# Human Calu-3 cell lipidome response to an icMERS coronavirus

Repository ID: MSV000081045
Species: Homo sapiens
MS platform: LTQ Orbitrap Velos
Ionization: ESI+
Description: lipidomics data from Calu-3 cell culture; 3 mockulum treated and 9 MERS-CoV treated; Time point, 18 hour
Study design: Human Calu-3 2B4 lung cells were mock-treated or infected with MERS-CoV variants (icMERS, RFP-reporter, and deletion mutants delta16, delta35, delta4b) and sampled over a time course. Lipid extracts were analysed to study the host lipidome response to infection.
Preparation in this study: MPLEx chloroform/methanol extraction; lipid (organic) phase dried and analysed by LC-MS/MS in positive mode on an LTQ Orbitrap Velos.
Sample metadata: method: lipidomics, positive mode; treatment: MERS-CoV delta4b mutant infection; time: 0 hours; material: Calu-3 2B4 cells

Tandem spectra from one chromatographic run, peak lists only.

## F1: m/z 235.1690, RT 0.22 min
**intense, above 50% of base peak** 217.0787
**moderate, 15-50%** 109.0618	130.8705	134.9885	150.9997	153.1171	160.9896	175.0886	179.1545
**faint, below 15%** 113.0234	154.9344	180.1045	192.1462	212.0794

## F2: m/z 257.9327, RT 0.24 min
**intense, above 50% of base peak** 110.9733	116.9174	221.0833	240.1433	241.1638
**moderate, 15-50%** 68.9084	103.0335	139.9704	149.9310	152.0488	198.2219	223.0488	230.0539	232.8717

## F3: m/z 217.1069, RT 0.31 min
**intense, above 50% of base peak** 173.0277	198.9955
**moderate, 15-50%** 154.9463	158.0562	199.9873
**faint, below 15%** 89.0160	111.0863	129.0432	130.0565	147.1694	157.1171	175.9732	194.7982	206.0240

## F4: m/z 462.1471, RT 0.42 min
**intense, above 50% of base peak** 445.0983
**faint, below 15%** 290.3132	342.2769	343.3687	381.1794	399.1991	402.8553	405.0413	418.8516	425.4623	438.8987	439.9996	443.7897	446.0154

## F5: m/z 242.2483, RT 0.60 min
**intense, above 50% of base peak** 224.1796	225.0750
**moderate, 15-50%** 87.0013	126.1600	139.0207	152.1147	169.1726	181.1414	182.2242	183.1492	225.9332
**faint, below 15%** 198.8870	202.1299	220.1336

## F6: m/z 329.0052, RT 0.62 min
**intense, above 50% of base peak** 250.9251	253.0533
**moderate, 15-50%** 208.9640	252.2457	311.0976
**faint, below 15%** 176.9398	187.1013	193.0711	243.1190	249.7978	270.1207	283.2101	292.9695	312.1088

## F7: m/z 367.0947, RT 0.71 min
**intense, above 50% of base peak** 309.1230	349.0652
**moderate, 15-50%** 340.1954
**faint, below 15%** 196.1046	205.0878	218.9248	225.1848	238.9835	250.2517	291.0171	311.3685	313.6923	324.0579	349.9746

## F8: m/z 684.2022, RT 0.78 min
**intense, above 50% of base peak** 429.2354
**moderate, 15-50%** 221.0104	341.1504	355.2044	645.0050
**faint, below 15%** 208.9409	383.2381	597.3589	599.5441	621.5318	662.0681	665.7214	667.1284	675.9193

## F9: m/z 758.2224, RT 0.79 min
**intense, above 50% of base peak** 281.1644	428.9996	503.2180
**moderate, 15-50%** 221.0957	741.0665	748.8778
**faint, below 15%** 295.2222	299.1352	311.2022	341.0706	417.3525	699.3408	715.1140	740.1381

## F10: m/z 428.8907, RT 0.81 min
**intense, above 50% of base peak** 318.9036	341.0035
**moderate, 15-50%** 208.9461	358.9729
**faint, below 15%** 129.0780	129.9800	269.2277	270.3318	344.9233	383.9871	384.6703	402.2629	411.0769	428.8968

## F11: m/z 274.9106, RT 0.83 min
**intense, above 50% of base peak** 257.2002
**moderate, 15-50%** 144.8818	187.0629	231.1277
**faint, below 15%** 123.1176	134.9710	157.0366	161.0576	181.1356	190.8645	193.0427	234.1214	234.9219	258.2277

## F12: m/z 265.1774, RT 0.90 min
**intense, above 50% of base peak** 206.1595	247.1958
**moderate, 15-50%** 207.0981
**faint, below 15%** 80.9839	123.0551	125.0215	135.1686	136.9935	149.1828	167.0251	169.1516	192.1700	219.1672	229.2408

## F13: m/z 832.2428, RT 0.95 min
**intense, above 50% of base peak** 355.0735
**moderate, 15-50%** 266.9381	429.2103
**faint, below 15%** 299.2539	341.0373	633.6205	646.4427	647.7592	708.2162	747.2139	748.0293	788.5929	799.4479

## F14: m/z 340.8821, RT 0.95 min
**intense, above 50% of base peak** 323.0073
**moderate, 15-50%** 241.1366	267.1475	297.1838
**faint, below 15%** 137.0260	163.1714	206.9474	243.2875	259.1561	269.0302	285.1505	295.1312

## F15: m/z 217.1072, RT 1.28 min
**intense, above 50% of base peak** 154.9824	173.1144	199.0540
**moderate, 15-50%** 129.0226
**faint, below 15%** 110.9095	115.0962	119.0367	147.1463	157.1475	158.0071	159.1036	161.1247	174.1101	189.8999

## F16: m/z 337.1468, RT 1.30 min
**intense, above 50% of base peak** 279.0991	281.1152	320.9710
**moderate, 15-50%** 245.0263	271.2987	276.9658	293.0542	301.3491	320.3384	332.9033
**faint, below 15%** 206.1950	315.1065

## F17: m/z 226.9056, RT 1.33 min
**intense, above 50% of base peak** 191.0429	209.0762
**moderate, 15-50%** 128.9636	135.0255	152.9854	155.0420	168.9203	195.0127
**faint, below 15%** 68.9981	97.0351	113.0897	119.0790	181.2033	199.1626

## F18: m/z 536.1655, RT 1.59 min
**intense, above 50% of base peak** 281.0512	299.0615	415.0376
**moderate, 15-50%** 149.0450	344.9779
**faint, below 15%** 147.0659	221.0842	223.0638	326.9652	341.0182	359.0303	382.2818	474.1911	507.5812

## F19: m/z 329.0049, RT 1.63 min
**intense, above 50% of base peak** 253.0133
**moderate, 15-50%** 251.0379
**faint, below 15%** 99.0099	136.1338	174.9877	177.0030	209.0667	229.1902	252.0945	253.8837	255.2969	265.9047	285.2423	312.2596

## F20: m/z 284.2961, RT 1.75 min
**intense, above 50% of base peak** 284.2950
**faint, below 15%** 102.8566	102.8623	121.9528	131.0237	148.8685	160.9762	164.9236	174.8009	198.8936	211.0864	267.2586

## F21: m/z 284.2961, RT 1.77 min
**intense, above 50% of base peak** 249.2371
**moderate, 15-50%** 99.0727	115.0502	149.0842	155.1647	171.0563	214.1349	225.0925	248.2522
**faint, below 15%** 122.0667	200.0966	207.1455	211.9931	223.0013

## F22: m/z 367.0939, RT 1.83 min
**intense, above 50% of base peak** 309.0964	340.1355	349.0533
**moderate, 15-50%** 280.8418	308.1497
**faint, below 15%** 105.0359	164.9934	191.1036	207.0896	213.0773	286.9845	288.9725	323.0052	331.2472

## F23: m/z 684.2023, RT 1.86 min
**intense, above 50% of base peak** 429.1292
**moderate, 15-50%** 341.0804	355.2145
**faint, below 15%** 221.0637	225.0233	284.9834	310.2683	359.1404	445.1868	494.5711	564.3081	624.9780	650.7139	666.9254

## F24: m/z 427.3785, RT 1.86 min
**intense, above 50% of base peak** 269.1689
**moderate, 15-50%** 129.0947	287.1920	297.2850	315.3198
**faint, below 15%** 110.9983	185.1066	203.1056	328.9158	339.0103	367.2812	384.2202	408.8563	410.3569

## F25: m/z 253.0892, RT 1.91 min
**intense, above 50% of base peak** 95.0123	193.0797	195.1271	236.2128
**moderate, 15-50%** 59.0444	123.1428	128.8994	167.2184	174.9861	193.8960	197.1239	209.1472	211.9182	225.9966

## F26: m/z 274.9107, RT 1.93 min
**intense, above 50% of base peak** 128.9536
**moderate, 15-50%** 234.9174
**faint, below 15%** 102.1287	103.9587	116.9375	125.1392	133.8528	175.9200	196.1123	215.2294

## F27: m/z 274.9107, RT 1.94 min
**intense, above 50% of base peak** 257.2567
**moderate, 15-50%** 102.9242	109.1000	214.1867	247.1775
**faint, below 15%** 104.9804	176.1163	185.1444	215.2021	230.1173	230.8594	236.0709

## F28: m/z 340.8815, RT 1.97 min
**intense, above 50% of base peak** 323.0526
**moderate, 15-50%** 180.9546	326.2124
**faint, below 15%** 107.1165	142.8500	179.0558	275.2962	280.2597	280.9343	282.9145	285.2723	300.2419	318.0786	324.3765

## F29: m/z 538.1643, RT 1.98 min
**intense, above 50% of base peak** 505.2130	521.2200
**faint, below 15%** 275.2612	281.0475	282.0895	283.0644	297.0204	339.3529	390.9547	453.2571	476.3198	478.7532	504.0473	520.1516

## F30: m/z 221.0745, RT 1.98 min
**intense, above 50% of base peak** 203.1384
**moderate, 15-50%** 163.1944	168.0889	178.1973	204.1110
**faint, below 15%** 57.9865	111.0954	179.9233

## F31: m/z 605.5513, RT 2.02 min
**intense, above 50% of base peak** 265.2527	272.1773	561.1431	562.8685	574.3954
**moderate, 15-50%** 149.0807	165.1096	521.1618	531.7147	542.5334	543.3550	544.0742	545.8809	588.2462

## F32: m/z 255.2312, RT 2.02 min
**intense, above 50% of base peak** 237.1997
**moderate, 15-50%** 195.1523	213.9457	219.1349	238.2487
**faint, below 15%** 125.1045	129.0156	139.0855	171.1918	181.2152	183.9312	197.0678	201.1877	220.2509

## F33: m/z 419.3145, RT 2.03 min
**intense, above 50% of base peak** 127.0662	275.2822
**moderate, 15-50%** 149.0045	165.1023	293.1917	358.9088	361.0455	401.1100	401.9758
**faint, below 15%** 85.0345	193.1971	211.1103	375.0954	393.2702

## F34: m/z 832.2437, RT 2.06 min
**intense, above 50% of base peak** 355.0936
**moderate, 15-50%** 250.9318	281.2383	503.1354	633.7404	647.7577	649.7386	745.5577	812.6085	815.0056
**faint, below 15%** 284.9611	427.8480	429.2782	547.3376

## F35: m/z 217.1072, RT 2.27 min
**intense, above 50% of base peak** 172.9793	199.1370
**moderate, 15-50%** 155.1009	200.0677
**faint, below 15%** 83.0536	85.0630	111.0577	129.9095	143.0056	158.9847	174.1069	175.1637

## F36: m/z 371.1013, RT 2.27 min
**intense, above 50% of base peak** 259.2610	355.1611
**moderate, 15-50%** 146.9884	241.2144
**faint, below 15%** 128.9636	255.2568	286.6973	297.2829	315.2045	317.3929	326.3046	345.0022	353.2850	354.2371

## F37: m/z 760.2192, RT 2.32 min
**intense, above 50% of base peak** 281.0912	282.1058	430.2764	503.3087	505.2755	741.7767
**moderate, 15-50%** 223.0934	266.9418	283.0614	287.2301	298.8334	504.5651	662.7772	751.2895

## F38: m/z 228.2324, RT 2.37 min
**intense, above 50% of base peak** 210.1732	211.1419
**faint, below 15%** 88.0636	111.9223	151.1727

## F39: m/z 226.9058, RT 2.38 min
**intense, above 50% of base peak** 209.1683
**moderate, 15-50%** 191.2412
**faint, below 15%** 109.1149	125.0719	135.1555	139.1186	155.1643	169.0296	184.0080	186.0345	186.9850	192.0798	208.0393	210.2264

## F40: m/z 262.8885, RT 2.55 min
**intense, above 50% of base peak** 164.9206
**moderate, 15-50%** 142.9385	262.8884
**faint, below 15%** 94.9267	103.8756	245.2267

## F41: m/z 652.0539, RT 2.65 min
**intense, above 50% of base peak** 449.0118	635.5537
**moderate, 15-50%** 603.4034	634.4893
**faint, below 15%** 339.9569	367.3013	369.1101	511.5003	517.0117	532.5036	589.4130	594.0870	608.4106	644.0211

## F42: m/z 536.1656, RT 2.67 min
**intense, above 50% of base peak** 281.0511	299.0618
**moderate, 15-50%** 149.0448	216.9909	341.0169	344.9759	415.0382
**faint, below 15%** 147.0657	221.0854	223.0643	272.8059	326.9640	343.1309	359.0272

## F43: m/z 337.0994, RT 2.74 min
**intense, above 50% of base peak** 161.9894	219.0668
**moderate, 15-50%** 161.1173	176.0460	319.2047
**faint, below 15%** 159.9604	177.0486	178.0601	217.1604	218.0938	221.2028	235.1284	291.2654	309.1635

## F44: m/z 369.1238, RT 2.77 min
**intense, above 50% of base peak** 162.0385
**moderate, 15-50%** 160.0427	161.0464	219.0591	337.1032
**faint, below 15%** 116.0705	176.0705	203.0814	208.0966	217.0643	218.0681	222.0374	236.0528	319.0916

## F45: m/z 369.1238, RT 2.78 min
**intense, above 50% of base peak** 161.9732
**moderate, 15-50%** 159.9633	160.9607	208.0358	337.1263
**faint, below 15%** 114.0278	116.0618	209.0654	210.0712	233.1164	234.0554	335.8109	351.3042	361.3363

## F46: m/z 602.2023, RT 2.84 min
**intense, above 50% of base peak** 268.0370
**moderate, 15-50%** 539.4287	557.2519	567.4426	584.3243	585.3566
**faint, below 15%** 135.9638	385.3153	479.3408	521.3649	549.1644	566.7208	570.2485	593.5281

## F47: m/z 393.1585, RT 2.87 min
**intense, above 50% of base peak** 337.0237
**faint, below 15%** 306.3701

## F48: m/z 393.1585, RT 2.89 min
**intense, above 50% of base peak** 375.2396
**moderate, 15-50%** 337.0962	376.3399
**faint, below 15%** 97.1060	155.0408	163.0340	275.0508	281.1939	301.2858	335.2820	347.3609	348.3284	357.3868	361.3020

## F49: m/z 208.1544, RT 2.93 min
**intense, above 50% of base peak** 90.0123	146.0804	150.0806	176.0923
**moderate, 15-50%** 88.0654	132.0333	146.9430
**faint, below 15%** 96.0254	114.1048	126.0573	152.1497	162.1217	166.0953	180.0586

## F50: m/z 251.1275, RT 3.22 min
**intense, above 50% of base peak** 205.1222	233.1173	251.1236
**moderate, 15-50%** 149.0598
**faint, below 15%** 98.9838	101.0590	123.0802	128.9533	129.0544	153.0691	163.1098	192.0633	193.0836	233.0360

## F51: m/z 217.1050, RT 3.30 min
**intense, above 50% of base peak** 154.9075	172.9739	199.1343
**moderate, 15-50%** 98.1115	113.1459	123.0471	156.0884	200.1354
**faint, below 15%** 82.9744	95.0443	129.0185	153.0804	167.9176	187.2099

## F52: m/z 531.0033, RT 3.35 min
**intense, above 50% of base peak** 457.7060	499.7352	513.4704	514.6202
**moderate, 15-50%** 195.2214	281.1650	394.2991	425.4264	446.1589	449.1250	473.2241	487.1472	490.1811	508.6749

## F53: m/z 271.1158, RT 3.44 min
**intense, above 50% of base peak** 128.9534	213.0223	214.0055	271.1136
**moderate, 15-50%** 160.0336	186.9122	197.0789

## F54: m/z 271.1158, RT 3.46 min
**intense, above 50% of base peak** 253.1451
**moderate, 15-50%** 113.0422	118.9611	122.9745	131.0497	136.9377	141.1011	193.1965	197.1278	201.1804	225.2571	254.3181
**faint, below 15%** 155.1521	184.0895

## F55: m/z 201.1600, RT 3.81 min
**intense, above 50% of base peak** 74.0547	138.0655
**moderate, 15-50%** 123.0840	156.1683	168.1368	171.0455	183.1468
**faint, below 15%** 100.0331	102.0753	111.0028	112.1479	114.0747	145.1618	184.1072

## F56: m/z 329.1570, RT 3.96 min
**intense, above 50% of base peak** 197.0624	255.1166
**moderate, 15-50%** 136.9983	181.0339	183.0365	195.0846
**faint, below 15%** 122.9711	176.0695	239.1240	251.0458	253.0506	269.2429	311.3145	312.3469

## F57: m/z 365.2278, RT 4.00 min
**intense, above 50% of base peak** 292.1528	307.2351	347.2221	348.2666	356.4249
**moderate, 15-50%** 99.1095	115.1078	169.2158	231.0743	235.0395	246.0735	263.0876	295.6844	322.3010

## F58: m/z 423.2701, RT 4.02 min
**intense, above 50% of base peak** 325.3982	360.2155	363.1062	387.4140	388.2571	405.3101
**moderate, 15-50%** 113.0642	247.1452	324.1430	335.3668	362.1616	365.3735	389.2573	395.9868

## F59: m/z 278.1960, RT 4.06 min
**intense, above 50% of base peak** 214.9709
**moderate, 15-50%** 129.1185	260.2818	261.2172
**faint, below 15%** 118.9284	123.1006	136.9632	165.0771	181.0747	188.0880	204.1015	219.0814	221.0682	243.1404

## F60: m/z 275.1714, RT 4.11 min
**intense, above 50% of base peak** 59.0242	258.1143
**moderate, 15-50%** 233.1042	257.1542
**faint, below 15%** 101.0816	106.9938	183.8849	193.1529	203.1428	212.1546	215.1400	217.2364	227.1775	240.1783

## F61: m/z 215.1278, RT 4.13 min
**intense, above 50% of base peak** 97.0586	123.1466
**moderate, 15-50%** 121.0988	155.1201	197.1076
**faint, below 15%** 74.0785	95.1253	99.0960	109.1197	137.0793	138.0864	139.1754	157.0503	181.1139

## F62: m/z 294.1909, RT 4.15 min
**intense, above 50% of base peak** 123.0879	181.1487	231.0956	236.1875	276.1912
**moderate, 15-50%** 101.0603	131.0376	213.2501	219.9977	249.2508	277.2031
**faint, below 15%** 71.0365	99.1076	237.2389

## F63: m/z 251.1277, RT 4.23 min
**intense, above 50% of base peak** 205.1224	233.1173	251.1258
**moderate, 15-50%** 149.0598
**faint, below 15%** 123.0805	125.0590	150.0551	167.1069	187.1487	191.1422	193.0839	209.1173	233.1525	241.9882

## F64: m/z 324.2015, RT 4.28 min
**intense, above 50% of base peak** 158.1598	175.0551	193.0833	233.8136
**moderate, 15-50%** 305.7170

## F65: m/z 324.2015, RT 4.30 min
**intense, above 50% of base peak** 306.2470	307.2072
**moderate, 15-50%** 193.1920	251.2569	265.2806	267.1714	288.8965
**faint, below 15%** 154.0947	179.1907	209.0435	239.0620	278.1917	293.2276	309.3590

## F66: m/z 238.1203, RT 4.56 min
**intense, above 50% of base peak** 156.0898
**moderate, 15-50%** 180.0633
**faint, below 15%** 98.1245	157.0004	174.1937	181.2111	182.1054	187.0925	192.1155	220.1598	221.1957

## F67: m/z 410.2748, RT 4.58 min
**intense, above 50% of base peak** 329.2703	392.2254
**moderate, 15-50%** 97.0622	101.0373	114.9474	123.0745	141.0275	160.0361	165.0461	195.1664	221.1614	251.2783	354.1566	365.3141

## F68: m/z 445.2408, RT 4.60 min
**intense, above 50% of base peak** 195.0263	371.1799	429.1475
**moderate, 15-50%** 253.1250	311.1982	313.1529	385.2955
**faint, below 15%** 137.0085	181.0502	237.1713	239.0833	255.0469	297.1668	436.9198

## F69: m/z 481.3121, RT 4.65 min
**intense, above 50% of base peak** 369.2906	387.2958	405.1780	423.2999
**moderate, 15-50%** 123.0513	157.0316	181.0800	335.3239	436.3734	437.2882	463.3303	473.4501
**faint, below 15%** 297.1814	472.4782

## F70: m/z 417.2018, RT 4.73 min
**intense, above 50% of base peak** 329.1560
**moderate, 15-50%** 181.0394	197.0902	255.1804	356.8994	399.1465
**faint, below 15%** 123.0124	211.0583	253.1354	285.2157	297.2692	343.2492	373.1025	400.4479

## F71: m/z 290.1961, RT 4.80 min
**intense, above 50% of base peak** 272.2942	273.1659
**moderate, 15-50%** 127.0277	171.1198	185.1242	216.2334	227.2249	245.2318	254.2294
**faint, below 15%** 99.1056	167.1796	169.1297	209.2425	255.1424

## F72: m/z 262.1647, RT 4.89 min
**intense, above 50% of base peak** 149.0598
**moderate, 15-50%** 206.0923

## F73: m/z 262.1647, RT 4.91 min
**intense, above 50% of base peak** 244.0939	245.2096
**moderate, 15-50%** 112.9249	185.2341	197.0924	206.2403	227.2440
**faint, below 15%** 114.0809	147.1141	166.9407	175.0479	184.1726	193.0120	219.1884

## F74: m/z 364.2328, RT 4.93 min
**intense, above 50% of base peak** 113.0547	290.2635	346.3061
**moderate, 15-50%** 94.9652	101.0328	115.0608	123.1225	292.2423	301.2001	320.2792	347.2812
**faint, below 15%** 111.0257	257.1512	313.3098

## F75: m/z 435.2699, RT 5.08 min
**intense, above 50% of base peak** 323.0328	417.3025
**moderate, 15-50%** 199.1475	255.2584	315.2508	325.0098	372.3427	375.1536	377.2349	399.2906	415.3734	418.3482
**faint, below 15%** 291.0152	373.3521

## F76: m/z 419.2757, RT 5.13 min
**intense, above 50% of base peak** 275.1657	363.2863	374.3780
**moderate, 15-50%** 197.0296	255.2066	267.2015	269.1732	271.1949	287.2087	308.2329	320.2565	345.3063	355.3889	401.4151

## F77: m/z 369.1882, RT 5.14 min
**intense, above 50% of base peak** 123.0415	197.0787	295.1517
**moderate, 15-50%** 137.0572	179.1038	181.0836	221.1161	223.0938	235.1317	237.1100	309.1673	327.0761
**faint, below 15%** 195.0999	309.2059

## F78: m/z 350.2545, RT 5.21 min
**intense, above 50% of base peak** 292.1324	332.2118
**moderate, 15-50%** 137.1624	262.7974	287.2215	291.1363
**faint, below 15%** 179.1112	213.1259	235.0765	261.0783	276.3082	277.1276	316.1303	333.2409

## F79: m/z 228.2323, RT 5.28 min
**intense, above 50% of base peak** 175.1465	193.2296	211.1649
**faint, below 15%** 81.0113	115.0687	125.9882	127.0788	129.0887	133.1288	141.0998	151.1781	155.1314	168.1798	210.2266

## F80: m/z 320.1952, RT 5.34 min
**intense, above 50% of base peak** 302.2224	303.1525
**moderate, 15-50%** 99.0269	124.9570	139.0665	142.9961	157.0598	195.0501	237.1229	284.2059
**faint, below 15%** 115.0070	126.9842	267.1768	276.3167

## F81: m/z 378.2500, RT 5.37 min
**intense, above 50% of base peak** 360.2282
**moderate, 15-50%** 292.2023
**faint, below 15%** 128.9531	211.0959	222.9309	243.2157	251.7356	294.2170	314.1346	315.0722	321.1257	330.1061	332.2329

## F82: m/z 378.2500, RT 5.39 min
**intense, above 50% of base peak** 292.2356	360.3154
**moderate, 15-50%** 333.2134
**faint, below 15%** 99.0953	123.1669	127.0485	139.1092	265.2368	290.1784	297.3068	315.1527	318.2923	361.3713	369.4506

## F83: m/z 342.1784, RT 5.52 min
**intense, above 50% of base peak** 279.2688	324.3173	325.2745
**moderate, 15-50%** 91.0760	138.1093	179.1547	183.0343	212.1489	241.1880	254.1166	281.1566	296.1865	297.1899	306.2756

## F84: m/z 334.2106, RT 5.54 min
**intense, above 50% of base peak** 316.1720
**moderate, 15-50%** 251.1910
**faint, below 15%** 113.0234	141.1206	171.0694	187.1851	194.0318	250.1184	260.1463	274.1770	274.9975	277.1186	293.0693	317.2838

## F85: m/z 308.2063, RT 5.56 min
**intense, above 50% of base peak** 101.0588	193.0797	235.7813	290.2079

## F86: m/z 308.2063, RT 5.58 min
**intense, above 50% of base peak** 290.3307
**moderate, 15-50%** 251.1272	263.1878	272.3335	291.2379
**faint, below 15%** 149.0655	165.0829	177.1674	200.2103	204.1744	213.1638	221.2296	253.1437	264.2136

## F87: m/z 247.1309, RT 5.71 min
**intense, above 50% of base peak** 219.1469	229.0759
**moderate, 15-50%** 124.0643	135.0201	149.0620	151.0883	187.0996	189.1430	190.9480	201.0986	205.1143
**faint, below 15%** 125.0133	173.2043	217.1954

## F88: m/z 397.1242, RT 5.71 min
**intense, above 50% of base peak** 397.1259
**faint, below 15%** 123.0424	145.8535	158.1385	193.0843	194.7769	203.9848	205.9084	209.0797	229.9119	247.9257	253.1096	257.9196	258.9354

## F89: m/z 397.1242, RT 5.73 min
**intense, above 50% of base peak** 337.2166	379.2222
**moderate, 15-50%** 177.0104	209.0408	253.1288	267.1350	309.1504	319.1261	321.2446	322.9358	325.1890	339.3416	351.2611	389.2446

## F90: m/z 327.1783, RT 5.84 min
**intense, above 50% of base peak** 98.9839
**moderate, 15-50%** 123.0416	177.0887	221.1153	253.1413
**faint, below 15%** 137.0576	163.0726	174.9913	179.1041	195.0993	211.0947	233.0368	235.1302	295.1527

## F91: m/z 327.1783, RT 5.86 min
**intense, above 50% of base peak** 251.0007
**moderate, 15-50%** 174.9972	177.0487	195.1653	235.1776	239.2503	253.1638	295.1876	309.3110
**faint, below 15%** 123.0479	137.1001	181.1833	267.2709	269.1588
